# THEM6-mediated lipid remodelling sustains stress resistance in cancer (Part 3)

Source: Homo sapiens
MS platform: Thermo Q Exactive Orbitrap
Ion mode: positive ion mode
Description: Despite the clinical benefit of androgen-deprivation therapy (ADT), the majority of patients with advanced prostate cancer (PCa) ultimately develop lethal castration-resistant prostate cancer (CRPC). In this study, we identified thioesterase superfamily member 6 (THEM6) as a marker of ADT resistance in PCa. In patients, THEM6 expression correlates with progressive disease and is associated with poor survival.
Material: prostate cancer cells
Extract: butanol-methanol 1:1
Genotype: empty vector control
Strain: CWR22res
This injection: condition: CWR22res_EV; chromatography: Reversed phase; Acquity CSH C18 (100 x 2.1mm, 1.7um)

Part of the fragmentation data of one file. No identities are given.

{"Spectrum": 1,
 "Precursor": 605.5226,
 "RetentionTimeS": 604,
 "peak_mz": [120.8675, 255.7744, 279.0339, 293.0710, 332.1023, 514.1434],
 "h": [6900, 8245, 8950, 8529, 8417, 10000]}

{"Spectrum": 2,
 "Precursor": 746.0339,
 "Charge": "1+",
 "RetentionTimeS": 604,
 "peak_mz": [95.0852, 265.2514, 308.2939, 605.5485],
 "h": [275, 356, 211, 10000]}

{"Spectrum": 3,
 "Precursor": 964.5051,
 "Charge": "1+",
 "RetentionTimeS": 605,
 "peak_mz": [76.9167, 126.0332, 164.0078, 546.6262, 674.6981, 768.5525, 818.7644],
 "h": [1575, 1559, 2703, 2146, 1873, 10000, 2366]}

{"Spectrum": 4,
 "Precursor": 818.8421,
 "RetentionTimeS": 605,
 "peak_mz": [102.0828, 102.1162, 134.9656, 139.0906, 184.0723, 207.8885, 268.2994, 302.9383, 432.7611, 551.5468, 633.5800, 755.9942, 777.6223, 818.8414],
 "h": [1459, 1558, 1445, 1632, 4038, 1705, 10000, 1647, 1948, 4773, 9409, 2330, 2112, 3906]}

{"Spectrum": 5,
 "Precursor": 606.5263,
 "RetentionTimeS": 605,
 "peak_mz": [51.1147, 64.6058, 80.7142, 80.7682, 91.1848, 103.5151, 114.2245, 207.9857, 225.1887, 331.5061],
 "h": [5904, 7671, 8032, 8983, 7660, 8239, 10000, 9060, 9267, 9722]}

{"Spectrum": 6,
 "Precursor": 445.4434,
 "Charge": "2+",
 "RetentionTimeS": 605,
 "peak_mz": [63.1227, 86.6781, 91.2945, 108.6617, 110.1091, 119.0373, 153.5883, 238.6179, 268.2996, 336.2883, 341.3508, 445.4425, 628.8652, 835.6760],
 "h": [534, 673, 1166, 591, 611, 550, 614, 605, 1711, 1680, 1371, 10000, 762, 811]}

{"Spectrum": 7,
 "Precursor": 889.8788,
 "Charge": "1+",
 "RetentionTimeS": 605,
 "peak_mz": [63.9289, 103.0891, 187.2055, 341.3508, 391.1711, 648.0114],
 "h": [2637, 2268, 2559, 10000, 2747, 2991]}

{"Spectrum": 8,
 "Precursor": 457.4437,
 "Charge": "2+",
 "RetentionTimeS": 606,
 "peak_mz": [74.5642, 89.6689, 186.1789, 224.0583, 245.5027, 268.2976, 292.5353, 314.2913, 341.3510, 360.2862, 457.4408, 644.2086],
 "h": [1572, 1477, 1852, 1588, 1995, 3721, 1976, 2363, 10000, 1921, 5830, 2336]}

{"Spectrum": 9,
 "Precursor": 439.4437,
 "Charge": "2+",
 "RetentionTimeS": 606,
 "peak_mz": [65.5243, 75.9946, 88.1725, 92.5013, 223.1641, 327.3150, 341.3497, 439.4411, 466.7999, 508.6227, 522.4442, 636.5977],
 "h": [783, 747, 881, 842, 937, 989, 1051, 10000, 1053, 1188, 1146, 1299]}

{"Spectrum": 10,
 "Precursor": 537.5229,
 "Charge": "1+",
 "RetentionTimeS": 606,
 "peak_mz": [57.0700, 71.0855, 116.9947, 203.9852, 224.1018, 232.8597, 250.7540, 449.9424, 521.7617, 537.5175],
 "h": [8770, 8564, 7612, 7852, 7622, 7241, 6875, 8306, 9463, 10000]}

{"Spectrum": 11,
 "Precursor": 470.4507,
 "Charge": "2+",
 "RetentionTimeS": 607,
 "peak_mz": [83.1937, 91.2921, 94.8621, 131.8925, 284.5480, 335.1980, 341.3505, 406.6588, 470.4509, 655.4119],
 "h": [2971, 4331, 3027, 3318, 2859, 3352, 10000, 3257, 7007, 3298]}

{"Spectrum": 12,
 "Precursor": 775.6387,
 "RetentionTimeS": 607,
 "peak_mz": [59.0605, 184.0728, 185.0760, 186.0776, 399.9955, 519.0208, 642.0554, 775.6364],
 "h": [5879, 10000, 1541, 388, 466, 406, 375, 1013]}

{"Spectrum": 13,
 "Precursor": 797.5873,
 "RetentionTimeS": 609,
 "peak_mz": [120.8358, 164.1245, 184.0726, 369.3307, 370.3366, 413.3753, 423.3471, 601.0005, 611.0571, 656.5696, 684.9973],
 "h": [938, 1014, 10000, 1970, 2076, 1061, 1138, 1392, 1143, 9741, 1532]}

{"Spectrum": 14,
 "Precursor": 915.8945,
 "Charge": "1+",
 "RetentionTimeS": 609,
 "peak_mz": [177.8938, 270.1655, 339.0700, 341.3511, 506.2144],
 "h": [7197, 7798, 6460, 10000, 9775]}

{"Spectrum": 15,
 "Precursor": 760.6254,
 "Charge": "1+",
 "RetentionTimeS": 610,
 "peak_mz": [57.0700, 71.0853, 83.0853, 97.1009, 111.1169, 184.0728, 313.2723, 339.2877, 563.4493, 563.5376],
 "h": [270, 291, 323, 418, 226, 10000, 5454, 986, 221, 4131]}

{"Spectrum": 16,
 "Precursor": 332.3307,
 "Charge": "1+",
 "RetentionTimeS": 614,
 "peak_mz": [52.1627, 52.5953, 53.0008, 73.3895, 78.2747, 95.6591, 104.1925, 107.6696, 149.0594, 197.7353, 332.3297],
 "h": [357, 276, 337, 361, 386, 389, 391, 376, 2435, 450, 10000]}

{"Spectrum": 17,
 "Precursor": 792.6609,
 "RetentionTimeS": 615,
 "peak_mz": [56.0631, 86.8754, 184.0727, 343.1153, 459.6965, 535.9701, 665.5339, 748.6159],
 "h": [343, 361, 10000, 364, 395, 361, 366, 1205]}

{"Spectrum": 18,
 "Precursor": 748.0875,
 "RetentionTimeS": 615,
 "peak_mz": [184.0727],
 "h": [10000]}

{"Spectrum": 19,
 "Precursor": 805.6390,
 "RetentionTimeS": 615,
 "peak_mz": [184.0725, 185.0767, 186.0784, 359.7563, 379.2217, 385.2713, 386.2759],
 "h": [10000, 3201, 2203, 997, 1095, 1367, 1641]}

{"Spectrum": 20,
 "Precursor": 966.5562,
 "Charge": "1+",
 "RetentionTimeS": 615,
 "peak_mz": [106.0727, 246.2384, 304.0432, 386.4509, 711.5242, 770.6027],
 "h": [859, 1206, 1096, 984, 3345, 10000]}

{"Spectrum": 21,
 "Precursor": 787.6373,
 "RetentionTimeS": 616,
 "peak_mz": [127.8328, 160.2070, 163.9954, 184.0728, 185.0758, 532.3034, 589.5653, 787.6304],
 "h": [313, 333, 328, 10000, 1232, 339, 428, 548]}

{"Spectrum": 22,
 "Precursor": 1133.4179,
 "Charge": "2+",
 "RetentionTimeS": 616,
 "peak_mz": [160.7194, 184.0726, 248.8698, 262.9486, 381.9445, 587.8757, 711.5258, 748.6180, 770.6009, 771.6004, 1118.2568, 1693.4530],
 "h": [1110, 10000, 1249, 1197, 1382, 1948, 2448, 2264, 5845, 5034, 2036, 2366]}

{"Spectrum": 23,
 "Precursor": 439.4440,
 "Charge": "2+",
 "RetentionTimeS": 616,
 "peak_mz": [89.9935, 91.2940, 125.5836, 169.0191, 362.1735, 439.4422, 680.1343],
 "h": [1490, 2844, 1775, 1671, 1837, 10000, 2053]}

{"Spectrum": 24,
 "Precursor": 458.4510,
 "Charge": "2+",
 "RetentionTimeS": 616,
 "peak_mz": [91.2918, 96.2496, 140.9178, 145.5575, 189.5862, 248.2609, 262.9055, 279.1932, 341.3516, 371.2390, 409.3971, 419.3833, 458.4494, 712.3571],
 "h": [2629, 1621, 1616, 1504, 1638, 1847, 3711, 1763, 4993, 1802, 2126, 1791, 10000, 1783]}

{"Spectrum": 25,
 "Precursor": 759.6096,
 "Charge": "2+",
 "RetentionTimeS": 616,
 "peak_mz": [146.9813, 184.0727, 185.0764, 565.5547, 711.5276, 712.5311, 748.6176, 749.6216, 770.6003, 771.6023],
 "h": [473, 10000, 297, 592, 3127, 737, 2761, 799, 4819, 1212]}

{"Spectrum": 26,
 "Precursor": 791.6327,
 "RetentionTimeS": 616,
 "peak_mz": [80.0248, 85.9316, 93.0277, 184.0727, 185.0765, 429.8250, 791.6292],
 "h": [259, 268, 317, 10000, 1626, 361, 632]}

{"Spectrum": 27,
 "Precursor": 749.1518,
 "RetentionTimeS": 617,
 "peak_mz": [184.0728, 185.0762],
 "h": [10000, 917]}

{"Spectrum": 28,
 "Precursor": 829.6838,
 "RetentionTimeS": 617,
 "peak_mz": [184.0728, 185.0763, 486.1540, 669.8082],
 "h": [10000, 412, 207, 213]}

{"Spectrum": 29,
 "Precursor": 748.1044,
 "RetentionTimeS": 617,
 "peak_mz": [184.0727],
 "h": [10000]}

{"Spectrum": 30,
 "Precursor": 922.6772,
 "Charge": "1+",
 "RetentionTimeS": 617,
 "peak_mz": [66.0318, 76.0177, 85.1009, 89.0682, 138.8810, 171.8566, 242.7441, 275.1625, 645.6132, 757.5032],
 "h": [1663, 1439, 1868, 1519, 1619, 1912, 1643, 1566, 10000, 1825]}

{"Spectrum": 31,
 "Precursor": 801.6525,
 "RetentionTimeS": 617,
 "peak_mz": [61.9792, 184.0727, 185.0765, 186.0762, 365.1604, 471.5764, 603.4622, 801.6504],
 "h": [211, 10000, 1470, 224, 241, 259, 237, 454]}

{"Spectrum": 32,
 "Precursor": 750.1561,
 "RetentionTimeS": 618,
 "peak_mz": [184.0726, 185.0762, 186.0767],
 "h": [10000, 2177, 619]}

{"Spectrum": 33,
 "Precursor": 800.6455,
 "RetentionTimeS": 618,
 "peak_mz": [184.0727, 185.0764, 800.6505],
 "h": [10000, 277, 612]}

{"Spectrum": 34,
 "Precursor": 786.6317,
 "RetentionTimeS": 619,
 "peak_mz": [184.0726, 224.7550, 454.8245, 480.3571, 727.5022, 786.6207],
 "h": [10000, 384, 349, 385, 507, 584]}

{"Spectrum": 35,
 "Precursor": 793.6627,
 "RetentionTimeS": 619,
 "peak_mz": [183.0921, 184.0726, 185.0766, 246.9376, 254.8901, 370.8647, 415.5047, 749.6174],
 "h": [829, 10000, 2032, 755, 974, 786, 1171, 2120]}

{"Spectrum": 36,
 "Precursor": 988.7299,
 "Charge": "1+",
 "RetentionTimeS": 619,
 "peak_mz": [101.9601, 104.0715, 188.8413, 252.2693, 264.2672, 497.3723, 616.5923, 628.5998, 646.6088],
 "h": [2913, 2336, 2443, 2646, 9082, 2576, 2751, 10000, 6841]}

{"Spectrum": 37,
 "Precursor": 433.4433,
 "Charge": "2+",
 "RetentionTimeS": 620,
 "peak_mz": [70.8565, 71.1962, 80.1762, 91.2915, 143.3913, 195.7333, 268.2985, 312.2879, 314.3300, 341.3513, 399.1709, 433.4428, 439.4071, 571.6299],
 "h": [534, 490, 540, 753, 551, 609, 1001, 1787, 696, 1107, 565, 10000, 657, 632]}

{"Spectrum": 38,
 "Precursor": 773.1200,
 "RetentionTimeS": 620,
 "peak_mz": [184.0727, 185.0759, 341.3051, 342.3081, 631.5602, 632.5657],
 "h": [10000, 789, 282, 397, 432, 1631]}

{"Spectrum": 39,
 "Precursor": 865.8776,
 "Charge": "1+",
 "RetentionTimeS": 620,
 "peak_mz": [73.0921, 79.9345, 139.8799, 289.8802, 341.3510, 425.2633, 579.5795, 865.8741],
 "h": [3730, 3369, 3679, 4243, 10000, 4639, 8872, 6738]}

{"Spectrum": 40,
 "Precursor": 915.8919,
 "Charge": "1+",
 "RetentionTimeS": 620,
 "peak_mz": [250.8354, 276.7593, 295.8297, 476.2801, 537.4160, 711.9426],
 "h": [5732, 5664, 6226, 6221, 6123, 10000]}

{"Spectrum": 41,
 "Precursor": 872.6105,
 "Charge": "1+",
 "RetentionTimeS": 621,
 "peak_mz": [63.0017, 72.1003, 76.9661, 82.9623, 92.0944, 163.9167, 184.0728, 553.7695, 774.6317],
 "h": [573, 576, 550, 545, 585, 644, 10000, 853, 1680]}

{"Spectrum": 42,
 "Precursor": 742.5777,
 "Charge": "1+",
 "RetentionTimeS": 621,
 "peak_mz": [159.8636, 190.9108, 351.2887, 392.2870, 432.9167, 448.0762, 651.1302, 677.6727],
 "h": [3938, 4165, 10000, 4331, 3799, 4177, 4543, 5293]}

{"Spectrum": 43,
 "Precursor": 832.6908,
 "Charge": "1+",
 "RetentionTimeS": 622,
 "peak_mz": [109.9902, 184.0728, 353.7826, 373.0201, 519.5612, 522.3807, 606.5524, 628.0182, 647.5916, 774.6403],
 "h": [878, 10000, 1143, 927, 930, 964, 1070, 978, 4009, 1094]}

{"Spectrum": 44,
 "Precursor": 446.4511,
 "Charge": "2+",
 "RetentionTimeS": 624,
 "peak_mz": [124.3346, 268.2980, 314.3287, 338.3030, 341.3523, 446.4494, 472.6083, 499.0292, 583.5801, 710.1973],
 "h": [456, 1530, 1094, 1135, 981, 10000, 562, 714, 607, 693]}

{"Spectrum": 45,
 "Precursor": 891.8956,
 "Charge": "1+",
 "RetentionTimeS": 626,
 "peak_mz": [158.0206, 214.2401, 284.1205, 341.3505, 421.3488, 425.0202, 510.0847, 522.7423, 605.5964, 879.3297, 891.8849],
 "h": [1451, 1610, 1581, 10000, 1906, 1805, 2059, 1586, 8096, 1934, 6445]}

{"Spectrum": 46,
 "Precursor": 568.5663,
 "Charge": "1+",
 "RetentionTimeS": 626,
 "peak_mz": [80.0608, 136.9735, 168.1369, 178.0475, 263.7343, 280.0852, 284.2928, 302.3022, 550.5526, 568.5593],
 "h": [1530, 2188, 1989, 1901, 2039, 2067, 10000, 4038, 7715, 6621]}

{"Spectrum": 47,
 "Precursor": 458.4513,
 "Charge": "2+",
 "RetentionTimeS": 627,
 "peak_mz": [166.8204, 184.7592, 240.4227, 262.9053, 268.3010, 289.5142, 314.3284, 315.0066, 341.3509, 458.4502, 550.1184, 596.9387, 647.9595, 750.7464],
 "h": [1266, 1242, 1052, 6157, 1844, 1051, 1213, 1161, 6777, 10000, 1163, 1223, 1383, 1302]}

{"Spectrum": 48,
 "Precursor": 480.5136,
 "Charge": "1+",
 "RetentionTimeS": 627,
 "peak_mz": [120.1399, 134.1638, 284.8878, 361.8060, 436.0002, 480.5125],
 "h": [412, 432, 677, 553, 437, 10000]}

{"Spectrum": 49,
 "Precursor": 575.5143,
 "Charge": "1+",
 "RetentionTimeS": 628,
 "peak_mz": [56.0628, 81.8823, 235.0096, 298.7628, 358.9656, 425.7024, 541.1432],
 "h": [6528, 7407, 7603, 10000, 9971, 8745, 9795]}

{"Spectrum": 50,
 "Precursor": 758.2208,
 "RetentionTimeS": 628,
 "peak_mz": [73.0466, 149.0444, 167.0552, 184.0723, 221.0837, 225.0423, 239.0935, 281.0492, 299.0605, 355.0677, 359.0268, 415.0357, 429.0871, 503.1051],
 "h": [746, 708, 1479, 595, 676, 1115, 2407, 1598, 10000, 3120, 3591, 2362, 2886, 2668]}

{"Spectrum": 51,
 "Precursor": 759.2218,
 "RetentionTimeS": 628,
 "peak_mz": [167.0548, 225.0425, 239.0947, 299.0605, 300.0615, 355.0688, 356.0705, 359.0273, 360.0277, 415.0331, 416.0340, 429.0865, 430.0870, 504.1055],
 "h": [1826, 1591, 2839, 10000, 4966, 2391, 2810, 3154, 3079, 2581, 2905, 1929, 3123, 2484]}

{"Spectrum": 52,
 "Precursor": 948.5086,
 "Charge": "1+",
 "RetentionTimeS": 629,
 "peak_mz": [72.9671, 81.9062, 82.9312, 117.0374, 155.8846, 361.2512, 386.1407, 752.5563],
 "h": [1148, 950, 1160, 1227, 1224, 1416, 1248, 10000]}

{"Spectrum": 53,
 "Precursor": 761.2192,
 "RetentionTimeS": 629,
 "peak_mz": [167.0550, 184.0727, 239.0948, 299.0605, 300.0610, 301.0583, 302.0582, 356.0694, 360.0289, 361.0235, 416.0349, 418.0340, 431.0847, 620.5669],
 "h": [1962, 10000, 1753, 5571, 4995, 4128, 2233, 1539, 2058, 1747, 1471, 1713, 1486, 4724]}

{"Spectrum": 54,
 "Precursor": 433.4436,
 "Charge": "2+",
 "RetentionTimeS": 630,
 "peak_mz": [71.0855, 268.2985, 296.8096, 305.8147, 312.2884, 313.2926, 314.3282, 314.8307, 341.3516, 342.3550, 424.4368, 424.9335, 425.4308, 433.4424],
 "h": [201, 1236, 269, 231, 1396, 183, 739, 270, 1223, 188, 432, 851, 211, 10000]}

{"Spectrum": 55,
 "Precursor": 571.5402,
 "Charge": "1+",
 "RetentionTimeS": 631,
 "peak_mz": [50.0337, 97.1017, 285.2428, 286.2434],
 "h": [3962, 4243, 5171, 10000]}

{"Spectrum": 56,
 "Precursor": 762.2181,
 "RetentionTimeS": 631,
 "peak_mz": [184.0728],
 "h": [10000]}

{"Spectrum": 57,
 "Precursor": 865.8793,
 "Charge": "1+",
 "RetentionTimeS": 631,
 "peak_mz": [130.0762, 268.3018, 341.3512, 579.5796, 709.8004, 865.8789],
 "h": [420, 488, 10000, 6997, 506, 4697]}

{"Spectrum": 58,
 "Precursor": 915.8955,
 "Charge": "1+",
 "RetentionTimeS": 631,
 "peak_mz": [80.8782, 95.1315, 113.9303, 149.0359, 255.9026, 341.3514, 863.7446],
 "h": [2734, 2585, 2844, 3237, 3159, 10000, 3784]}

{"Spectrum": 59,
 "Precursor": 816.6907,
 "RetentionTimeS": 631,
 "peak_mz": [184.0728, 185.0763, 186.0769],
 "h": [10000, 540, 383]}

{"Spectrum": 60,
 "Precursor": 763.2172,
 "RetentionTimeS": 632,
 "peak_mz": [184.0728, 185.0763],
 "h": [10000, 1178]}

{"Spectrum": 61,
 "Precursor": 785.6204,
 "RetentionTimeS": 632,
 "peak_mz": [55.9209, 136.1635, 343.7747, 726.5461, 762.7812, 785.6135],
 "h": [2361, 3604, 3765, 10000, 3784, 8960]}

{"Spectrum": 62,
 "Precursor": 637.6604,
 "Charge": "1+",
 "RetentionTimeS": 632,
 "peak_mz": [83.9982, 99.9944, 252.2698, 400.4699, 424.4159, 437.9739, 509.9924, 637.6583],
 "h": [456, 548, 718, 641, 592, 533, 579, 10000]}

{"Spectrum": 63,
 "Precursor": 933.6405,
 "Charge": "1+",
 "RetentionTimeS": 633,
 "peak_mz": [78.0237, 143.9383, 187.9533, 220.1167, 259.0925, 280.3177, 652.5937, 688.8611, 776.5832, 817.2141, 830.2440, 835.6554],
 "h": [1750, 2145, 2167, 2397, 2037, 1926, 2817, 2269, 10000, 2034, 2139, 8174]}

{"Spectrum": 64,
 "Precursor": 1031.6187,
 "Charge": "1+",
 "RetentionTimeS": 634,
 "peak_mz": [123.1005, 174.9148, 333.1282, 360.0344, 420.8952, 442.1866, 648.1781, 776.5871, 835.6514, 966.2002],
 "h": [3044, 2698, 2854, 2798, 3489, 2810, 3015, 5713, 10000, 3550]}

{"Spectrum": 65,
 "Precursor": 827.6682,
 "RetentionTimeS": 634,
 "peak_mz": [184.0726, 185.0763, 443.2147, 553.4141, 827.6712],
 "h": [10000, 1059, 464, 501, 631]}

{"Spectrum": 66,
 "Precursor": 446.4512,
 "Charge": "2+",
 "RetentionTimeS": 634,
 "peak_mz": [268.2987, 283.8022, 296.8101, 305.8157, 314.3279, 314.8283, 338.3033, 339.3077, 341.3511, 437.4453, 437.9414, 438.4345, 446.4502, 554.5941],
 "h": [1024, 197, 462, 200, 743, 254, 1284, 200, 1132, 384, 618, 279, 10000, 199]}

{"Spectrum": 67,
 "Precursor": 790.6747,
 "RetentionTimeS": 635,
 "peak_mz": [184.0728, 185.0764],
 "h": [10000, 318]}

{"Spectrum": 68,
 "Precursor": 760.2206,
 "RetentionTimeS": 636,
 "peak_mz": [73.0601, 167.0546, 182.1797, 184.0726, 239.0945, 283.8501, 299.0608, 317.3141, 376.6572, 429.9239, 473.4619],
 "h": [201, 307, 252, 10000, 265, 303, 667, 270, 262, 234, 264]}

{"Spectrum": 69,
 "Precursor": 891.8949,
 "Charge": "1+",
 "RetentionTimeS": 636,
 "peak_mz": [99.1001, 114.1003, 214.8236, 239.1901, 268.2975, 294.2964, 338.3026, 341.3515, 447.0629, 516.1946, 571.5237, 605.5964, 745.3602, 891.8949],
 "h": [373, 257, 241, 269, 388, 266, 582, 10000, 349, 286, 273, 6821, 320, 5117]}

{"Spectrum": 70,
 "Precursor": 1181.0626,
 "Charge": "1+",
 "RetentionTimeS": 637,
 "peak_mz": [87.9926, 313.2725, 339.2878, 471.9095, 551.5044, 577.5184, 743.7001, 848.3683, 1146.7659],
 "h": [285, 10000, 4712, 345, 2452, 5488, 348, 378, 311]}

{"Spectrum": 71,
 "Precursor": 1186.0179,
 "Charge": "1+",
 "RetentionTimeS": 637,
 "peak_mz": [85.9660, 103.0246, 104.9933, 409.8401, 591.4958, 617.5097, 680.6549],
 "h": [349, 296, 275, 353, 3672, 10000, 378]}

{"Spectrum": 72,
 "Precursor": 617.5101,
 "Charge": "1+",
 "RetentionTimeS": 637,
 "peak_mz": [56.2674, 56.6054, 57.2477, 62.8891, 68.6120, 91.2931, 166.3665, 617.5098],
 "h": [269, 257, 273, 231, 348, 418, 345, 10000]}

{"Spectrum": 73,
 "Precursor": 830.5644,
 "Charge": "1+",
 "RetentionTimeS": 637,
 "peak_mz": [78.9646, 105.8661, 119.9281, 170.1082, 179.1290, 184.0728, 349.2916, 582.7858, 591.5701, 660.6754],
 "h": [1445, 1459, 1598, 1560, 1603, 2927, 1776, 2117, 10000, 1816]}

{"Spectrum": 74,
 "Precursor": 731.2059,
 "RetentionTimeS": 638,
 "peak_mz": [268.2975, 314.3280, 338.3035, 339.2881, 340.2920, 341.3524, 392.2945, 393.2920, 433.4427, 433.9439, 437.9445, 446.4506, 446.9511, 447.4528],
 "h": [1089, 854, 1378, 4434, 5859, 889, 1100, 1090, 1232, 2028, 1244, 7329, 10000, 1506]}

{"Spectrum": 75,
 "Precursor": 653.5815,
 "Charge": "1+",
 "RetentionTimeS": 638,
 "peak_mz": [52.1848, 53.1556, 59.0605, 74.2989, 84.7276, 91.2916, 111.3479, 124.6328, 171.4407, 201.8923],
 "h": [486, 424, 10000, 535, 577, 706, 659, 693, 677, 603]}

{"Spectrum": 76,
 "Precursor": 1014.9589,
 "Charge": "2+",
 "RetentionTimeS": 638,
 "peak_mz": [216.2274, 286.7841, 294.1619, 433.4434, 433.9497, 441.0376, 446.4502, 446.9531, 450.5114, 1027.5995, 1606.4830, 1765.0692],
 "h": [1112, 1317, 1510, 1952, 2742, 1625, 10000, 5845, 1406, 1989, 2336, 1952]}

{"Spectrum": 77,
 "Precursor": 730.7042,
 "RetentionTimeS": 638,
 "peak_mz": [97.0646, 121.1005, 240.9246, 268.2980, 307.2963, 311.2580, 338.3040, 339.2878, 341.3521, 392.2900, 433.4414, 437.4421, 446.4494, 446.9527],
 "h": [569, 495, 553, 1079, 782, 523, 775, 9980, 878, 2330, 1898, 462, 10000, 3643]}

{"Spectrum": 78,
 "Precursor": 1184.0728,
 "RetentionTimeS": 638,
 "peak_mz": [141.1297, 158.1615, 212.2124, 216.1616, 313.2722, 314.2763, 340.2912, 352.4246, 352.9645, 413.1831, 553.5089, 578.5253, 669.3635, 1151.2955],
 "h": [3999, 3313, 4177, 3413, 10000, 9395, 5884, 3909, 3428, 4036, 3831, 4399, 4155, 4792]}

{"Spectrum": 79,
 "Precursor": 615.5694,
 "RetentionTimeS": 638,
 "peak_mz": [146.0341, 314.2763, 315.2790, 316.2823, 336.9839, 339.2874, 340.2903, 341.2929, 342.2973, 421.7192, 512.7402, 580.5265, 598.4581, 609.7366],
 "h": [1170, 4363, 6274, 2400, 1115, 1102, 4324, 5879, 2893, 1290, 1288, 10000, 1202, 1290]}

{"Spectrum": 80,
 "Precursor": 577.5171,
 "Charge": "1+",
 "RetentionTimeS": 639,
 "peak_mz": [56.0620, 69.0699, 81.0697, 95.0851, 109.1002, 165.0770, 184.8899, 217.2240, 301.8011, 353.7720, 397.2602, 423.3542, 452.4615, 577.5152],
 "h": [847, 1232, 944, 1245, 1143, 1050, 1027, 1083, 1118, 1008, 1161, 1196, 1104, 10000]}

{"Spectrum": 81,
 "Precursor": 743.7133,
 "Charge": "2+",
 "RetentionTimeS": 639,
 "peak_mz": [184.0730, 338.3029, 367.3192, 368.7067, 422.5907, 437.9410, 446.4513, 446.8911, 446.9523, 447.4554, 463.9622, 948.9654, 1280.0042, 1338.5902],
 "h": [847, 620, 569, 544, 525, 654, 8643, 592, 10000, 1398, 551, 552, 537, 652]}

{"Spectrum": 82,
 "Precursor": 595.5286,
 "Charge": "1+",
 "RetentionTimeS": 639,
 "peak_mz": [50.9797, 107.8660, 222.2148, 313.2734, 339.2890, 452.8090, 465.1232, 525.6981, 547.5910, 577.5128],
 "h": [1287, 1583, 1737, 10000, 5117, 2062, 1934, 1954, 1749, 4856]}

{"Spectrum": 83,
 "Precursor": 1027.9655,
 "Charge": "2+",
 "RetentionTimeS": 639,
 "peak_mz": [184.4126, 186.4689, 218.9158, 240.8520, 286.3414, 310.2770, 446.4520, 446.9529, 497.2955, 732.8814, 971.6697, 1238.1804, 1286.4742, 1899.7312],
 "h": [2637, 2444, 2090, 2913, 2498, 2957, 10000, 5386, 3223, 3474, 3999, 3591, 3955, 4431]}

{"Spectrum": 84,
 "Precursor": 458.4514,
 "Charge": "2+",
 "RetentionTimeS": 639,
 "peak_mz": [73.9695, 91.2945, 92.8534, 142.0219, 150.8753, 242.8329, 262.9055, 268.3016, 341.3507, 423.4770, 454.8848, 458.4525, 523.8905, 523.9692],
 "h": [1875, 2325, 1649, 1815, 1747, 2054, 7563, 2369, 6572, 2296, 2651, 10000, 1987, 2563]}

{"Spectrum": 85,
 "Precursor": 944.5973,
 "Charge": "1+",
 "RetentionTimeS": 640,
 "peak_mz": [121.9240, 126.0146, 152.9745, 169.8448, 588.7782, 661.6100],
 "h": [867, 865, 930, 823, 1006, 10000]}

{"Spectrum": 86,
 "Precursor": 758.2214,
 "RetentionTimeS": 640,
 "peak_mz": [55.0004, 97.0911, 120.0076, 153.2006, 162.0876, 184.0719, 276.7226, 281.0515, 299.0617, 359.0268, 620.7968],
 "h": [1970, 2124, 2181, 2520, 2406, 3843, 2810, 2812, 10000, 3342, 2896]}

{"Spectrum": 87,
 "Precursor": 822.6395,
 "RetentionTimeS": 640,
 "peak_mz": [130.0474, 176.9698, 211.1241, 822.6392],
 "h": [1937, 2566, 2164, 10000]}

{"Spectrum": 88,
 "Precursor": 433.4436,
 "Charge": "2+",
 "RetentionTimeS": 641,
 "peak_mz": [71.0854, 74.0600, 91.2923, 268.2991, 269.3026, 296.8098, 312.2879, 314.3273, 341.3513, 342.3530, 424.4394, 424.9356, 433.4426, 554.5895],
 "h": [309, 238, 197, 1027, 240, 364, 1432, 952, 1130, 257, 659, 501, 10000, 206]}

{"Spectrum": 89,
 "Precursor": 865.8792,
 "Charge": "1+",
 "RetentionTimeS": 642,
 "peak_mz": [130.8393, 152.1473, 159.9803, 341.3516, 358.8813, 361.9270, 549.6523, 554.0669, 579.5802, 612.8535, 651.0605, 654.2682, 739.9538, 865.8727],
 "h": [1044, 1044, 952, 10000, 1105, 1332, 1582, 1154, 6445, 1068, 1095, 1190, 1296, 3733]}

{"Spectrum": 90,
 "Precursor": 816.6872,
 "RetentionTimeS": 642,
 "peak_mz": [184.0727],
 "h": [10000]}

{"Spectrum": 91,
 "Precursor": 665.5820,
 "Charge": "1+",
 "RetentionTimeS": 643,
 "peak_mz": [51.8720, 51.9919, 91.2958, 153.0449, 272.5901, 313.9964],
 "h": [5698, 5869, 7529, 9111, 10000, 7666]}
